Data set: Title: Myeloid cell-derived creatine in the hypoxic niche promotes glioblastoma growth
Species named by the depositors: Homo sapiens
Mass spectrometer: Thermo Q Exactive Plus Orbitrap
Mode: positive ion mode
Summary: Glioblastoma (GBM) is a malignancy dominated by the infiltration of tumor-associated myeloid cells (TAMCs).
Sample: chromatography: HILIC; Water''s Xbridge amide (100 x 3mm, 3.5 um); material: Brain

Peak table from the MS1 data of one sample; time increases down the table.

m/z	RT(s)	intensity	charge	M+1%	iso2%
621.4575	900	5.1e5	-	-	-
121.0689	900	4.7e5	-	-	-
67.0418	900	3.5e5	-	-	-
115.0947	900	2.6e5	-	-	-
114.0549	900	1.6e5	-	-	-
158.0925	902	2.4e6	-	-	-
133.1051	902	1.5e6	-	-	-
292.6847	902	1.1e6	-	-	-
257.1093	902	9.4e5	-	-	-
145.1084	902	7.1e5	-	-	-
208.1186	902	5.6e5	-	-	-
298.1356	902	5.3e5	-	-	-
200.0229	902	3.6e5	-	-	-
134.0941	902	2.9e5	-	-	-
187.1262	902	2.8e5	-	-	-
87.0784	902	2.1e5	-	-	-
387.1862	904	1.0e6	-	-	-
314.1133	904	3.9e5	-	-	-
140.0018	904	3.0e5	-	-	-
419.3147	904	2.7e5	-	-	-
175.1061	906	1.3e6	-	-	-
203.2231	906	9.3e5	-	-	-
112.0869	906	8.4e5	-	-	-
175.1352	906	7.2e5	-	-	-
314.1706	906	3.7e5	-	-	-
157.0969	906	2.9e5	-	-	-
129.1134	908	6.2e5	-	-	-
146.0923	908	2.9e5	-	-	-
70.0652	910	1.9e6	-	-	-
420.2922	910	8.7e5	-	-	-
114.0913	912	2.4e6	-	-	-
157.1081	912	6.7e5	-	-	-
737.8868	912	5.7e5	-	-	-
95.0603	914	6.5e5	-	-	-
190.1567	916	1.6e6	-	-	-
100.1120	916	1.0e6	-	-	-
147.0983	916	9.2e5	-	-	-
258.1921	916	5.7e5	-	-	-
147.1223	920	2.2e6	-	-	-
147.1010	920	2.1e6	-	-	-
74.0600	920	2.1e6	-	-	-
147.1260	920	1.6e6	-	-	-
74.0233	920	8.5e5	-	-	-
117.0739	920	8.3e5	-	-	-
260.1716	920	8.0e5	-	-	-
101.1073	920	7.8e5	-	-	-
189.1517	922	1.6e6	-	-	-
147.1240	922	1.4e6	-	-	-
171.1126	922	5.4e5	-	-	-
130.0806	924	1.1e6	-	-	-
146.9243	924	8.6e5	-	-	-
132.0904	924	8.5e5	-	-	-
147.1274	924	5.8e5	-	-	-
147.0950	924	5.3e5	-	-	-
207.0503	924	5.1e5	-	-	-
79.0291	924	3.9e5	-	-	-
102.0913	924	3.8e5	-	-	-
229.1032	926	2.1e6	-	-	-
99.0916	926	1.1e6	-	-	-
147.0919	926	1.0e6	-	-	-
315.1872	926	9.5e5	-	-	-
593.4513	926	7.5e5	-	-	-
147.0641	926	6.2e5	-	-	-
147.0885	926	4.1e5	-	-	-
169.0945	927	1.1e6	-	-	-
461.2927	927	5.5e5	-	-	-
127.0865	927	5.0e5	-	-	-
179.1282	931	1.7e6	2	24	-
70.0652	931	1.1e6	-	-	-
185.0687	931	9.6e5	-	-	-
262.1759	931	6.1e5	-	-	-
175.1316	931	5.0e5	-	-	-
245.0807	931	3.0e5	-	-	-
145.1084	931	2.5e5	-	-	-
209.1281	933	3.9e5	-	-	-
80.0494	935	8.2e5	-	-	-
485.3443	935	2.7e5	-	-	-
67.0418	935	1.8e5	-	-	-
290.2071	937	5.9e5	-	-	-
127.0322	937	1.9e5	-	-	-
128.0706	939	1.9e6	-	-	-
76.0393	939	1.7e6	-	-	-
173.1285	939	1.0e6	-	-	-
203.1503	939	3.8e5	-	-	-
267.0589	939	3.5e5	-	-	-
147.1684	939	3.1e5	-	-	-
72.0808	941	8.0e5	-	-	-
660.3814	941	4.8e5	-	-	-
331.1963	941	3.6e5	-	-	-
163.1075	941	2.9e5	-	-	-
215.2230	941	2.0e5	-	-	-
152.0539	943	2.8e5	-	-	-
257.1093	943	1.5e5	-	-	-
309.1653	945	1.2e6	-	-	-
232.1654	945	3.9e5	-	-	-
133.0607	945	2.8e5	-	-	-
128.0818	945	2.4e5	-	-	-
404.2496	945	2.3e5	-	-	-
160.0969	945	1.2e5	-	-	-
204.2264	945	9.6e4	-	-	-
123.0552	947	1.4e6	-	-	-
113.1073	947	3.0e5	-	-	-
263.0277	947	2.7e5	-	-	-
158.1650	947	1.5e5	-	-	-
87.0441	947	1.3e5	-	-	-
168.0767	947	1.2e5	-	-	-
265.1116	947	9.8e4	-	-	-
330.6946	949	9.4e5	-	-	-
146.0925	949	2.2e5	-	-	-
156.1020	949	1.1e5	-	-	-
156.1132	949	8.0e4	-	-	-
187.6417	951	2.0e5	-	-	-
237.1633	951	1.4e5	-	-	-
318.3000	951	1.2e5	-	-	-
369.2492	953	1.3e6	1	17	-
185.1284	953	1.5e5	-	-	-
267.0715	953	1.4e5	-	-	-
177.1193	953	1.1e5	-	-	-
305.0273	953	9.5e4	-	-	-
288.2279	953	9.4e4	-	-	-
139.1230	953	7.6e4	-	-	-
106.0458	953	7.6e4	-	-	-
104.9923	953	7.2e4	-	-	-
307.1609	955	3.2e5	-	-	-
374.2756	955	2.8e5	-	-	-
129.0740	955	1.7e5	-	-	-
256.2632	955	1.2e5	-	-	-
157.0800	955	8.4e4	-	-	-
76.0757	957	5.8e4	-	-	-
74.0600	959	1.7e6	-	-	-
331.6973	959	6.7e4	-	-	-
139.0502	961	6.6e5	-	-	-
175.1292	961	1.8e5	-	-	-
114.0703	961	1.2e5	-	-	-
174.1125	961	8.6e4	-	-	-
114.0913	963	2.1e6	-	-	-
263.1348	963	3.3e5	-	-	-
222.0008	964	2.1e5	-	-	-
375.0980	964	1.5e5	-	-	-
151.0865	964	6.5e4	-	-	-
155.1065	964	6.5e4	-	-	-
179.0638	964	6.4e4	-	-	-
240.0654	964	5.9e4	-	-	-
203.0066	966	9.9e4	-	-	-
146.0270	966	5.0e4	-	-	-
208.0815	968	6.9e4	-	-	-
304.0609	968	5.5e4	-	-	-
120.0680	968	5.2e4	-	-	-
121.0643	968	5.1e4	-	-	-
297.1919	970	2.8e5	-	-	-
132.0965	970	1.4e5	-	-	-
391.2837	970	6.5e4	-	-	-
138.9383	970	6.0e4	-	-	-
396.1982	970	5.8e4	-	-	-
134.1085	970	5.3e4	-	-	-
274.2124	972	3.9e5	1	17	-
132.1069	972	1.1e5	-	-	-
265.2123	972	8.0e4	-	-	-
192.1017	972	6.1e4	-	-	-
324.2027	974	2.8e5	-	-	-
114.0704	974	8.0e4	-	-	-
123.0845	974	5.4e4	-	-	-
72.0808	976	6.5e5	-	-	-
130.0812	976	1.0e5	-	-	-
114.0619	976	9.9e4	-	-	-
240.0117	976	7.4e4	-	-	-
402.0977	976	6.1e4	-	-	-
151.0581	976	5.5e4	-	-	-
104.0706	978	1.2e6	-	-	-
147.1244	978	7.2e4	-	-	-
170.0924	978	6.5e4	-	-	-
147.0845	978	5.4e4	-	-	-
168.0518	982	7.2e4	-	-	-
344.3156	982	6.6e4	-	-	-
123.0553	984	1.3e6	-	-	-
122.0811	984	1.0e6	-	-	-
259.9571	984	9.5e4	-	-	-
300.9833	986	7.4e4	-	-	-
310.1314	986	6.2e4	-	-	-
122.9454	986	5.5e4	-	-	-
378.3210	986	5.1e4	-	-	-
260.1969	988	1.2e5	-	-	-
139.1229	988	5.6e4	-	-	-
308.0907	990	6.6e4	-	-	-
147.1078	992	1.4e5	-	-	-
279.6770	994	1.4e5	-	-	-
604.3429	994	1.1e5	2	76	-
294.2637	994	6.5e4	-	-	-
194.1024	994	6.3e4	-	-	-
310.1681	994	5.1e4	-	-	-
465.2870	994	5.0e4	-	-	-
84.0808	996	1.6e6	-	-	-
498.2832	996	9.4e4	3	87	-
310.8284	996	5.6e4	-	-	-
408.1789	996	5.0e4	-	-	-
207.0811	998	7.7e4	-	-	-
84.0808	1000	1.5e6	-	-	-
216.1706	1000	1.1e5	-	-	-
126.0662	1000	5.0e4	-	-	-
142.9481	1002	9.8e4	-	-	-
144.1382	1004	5.7e4	-	-	-
224.0941	1004	5.2e4	-	-	-
366.1686	1006	5.5e4	-	-	-
372.3465	1006	5.0e4	-	-	-
106.0499	1008	1.2e6	1	4	-
243.1338	1008	6.0e4	-	-	-
243.0824	1008	5.4e4	-	-	-
184.1331	1008	5.3e4	-	-	-
298.1870	1009	2.3e5	-	-	-
352.1615	1009	5.0e4	-	-	-
147.1069	1011	1.8e5	-	-	-
627.1996	1011	1.6e5	-	-	-
114.0620	1011	1.1e5	-	-	-
116.0664	1011	5.6e4	-	-	-
396.1980	1011	5.1e4	-	-	-
126.0217	1011	5.0e4	-	-	-
206.1005	1011	5.0e4	-	-	-
132.0967	1013	1.1e5	-	-	-
148.1185	1013	5.6e4	-	-	-
114.0913	1015	2.1e6	-	-	-
363.1163	1015	7.6e4	-	-	-
243.9830	1015	6.0e4	-	-	-
195.6265	1015	5.4e4	-	-	-
223.9988	1015	5.2e4	-	-	-
300.6450	1015	5.0e4	-	-	-
325.1603	1017	5.1e5	1	14	-
423.1977	1017	5.5e4	-	-	-
84.0808	1021	1.2e6	-	-	-
246.1812	1021	1.6e5	-	-	-
520.3322	1021	5.4e4	-	-	-
160.0969	1021	5.1e4	-	-	-
294.8544	1023	7.7e4	-	-	-
166.0975	1023	5.9e4	-	-	-
79.9897	1025	2.4e6	-	-	-
420.3185	1025	4.9e4	-	-	-
74.0964	1029	6.9e5	-	-	-
104.0706	1031	1.2e6	-	-	-
347.2285	1031	6.3e4	-	-	-
210.1123	1031	5.0e4	-	-	-
106.0499	1033	1.1e6	-	-	-
114.0622	1033	9.0e4	-	-	-
142.0348	1033	5.9e4	-	-	-
104.1069	1041	2.4e6	-	-	-
132.1069	1041	9.8e4	-	-	-
206.1519	1047	6.4e5	2	24	-
207.0810	1047	7.3e4	-	-	-
137.0709	1047	6.7e4	-	-	-
316.9074	1053	5.4e4	-	-	-
750.0852	1055	5.4e4	-	-	-
561.8153	1056	1.2e5	-	-	-
371.2235	1056	6.9e4	-	-	-
303.2136	1056	5.6e4	-	-	-
562.3164	1058	1.5e5	-	-	-
562.0663	1058	1.4e5	-	-	-
132.0966	1058	1.1e5	-	-	-
536.8211	1058	7.1e4	-	-	-
123.0553	1060	1.4e6	-	-	-
104.0706	1060	1.1e6	-	-	-
748.7498	1060	2.8e5	3	131	-
105.0423	1062	6.9e5	-	-	-
114.0621	1062	8.3e4	-	-	-
166.0790	1062	5.5e4	-	-	-
121.0647	1062	4.9e4	-	-	-
562.5664	1066	9.3e4	-	-	-
192.1382	1068	5.1e4	-	-	-
534.9602	1072	1.6e5	3	93	-
166.0975	1076	6.9e4	-	-	-
474.2674	1076	6.0e4	-	-	-
204.1230	1076	5.4e4	-	-	-
104.1070	1078	2.4e6	-	-	-
84.0808	1078	9.2e5	-	-	-
275.2076	1078	1.0e5	-	-	-
535.6278	1082	9.0e4	-	-	-
180.9038	1082	5.1e4	-	-	-
256.2018	1084	1.1e5	-	-	-
132.0969	1084	9.1e4	-	-	-
74.0964	1088	7.2e5	-	-	-
105.0423	1088	7.2e5	-	-	-
291.6398	1088	8.1e4	-	-	-
89.0707	1092	5.0e4	-	-	-
139.0502	1094	7.1e5	-	-	-
180.6212	1094	2.6e5	2	18	-
360.2348	1094	1.4e5	-	-	-
170.0923	1094	5.1e4	-	-	-
74.0600	1098	1.5e6	-	-	-
275.9345	1100	5.3e4	-	-	-
74.0964	1102	8.5e5	-	-	-
122.0811	1102	7.8e5	-	-	-
139.0501	1102	7.1e5	-	-	-
114.0703	1102	7.8e4	-	-	-
332.2289	1104	9.5e4	-	-	-
64.0159	1108	1.3e6	-	-	-
209.1321	1108	5.5e4	-	-	-
81.0447	1115	2.3e6	-	-	-
74.0600	1115	1.6e6	-	-	-
105.0423	1115	1.0e6	-	-	-
104.0706	1115	1.0e6	-	-	-
139.0501	1129	8.1e5	-	-	-
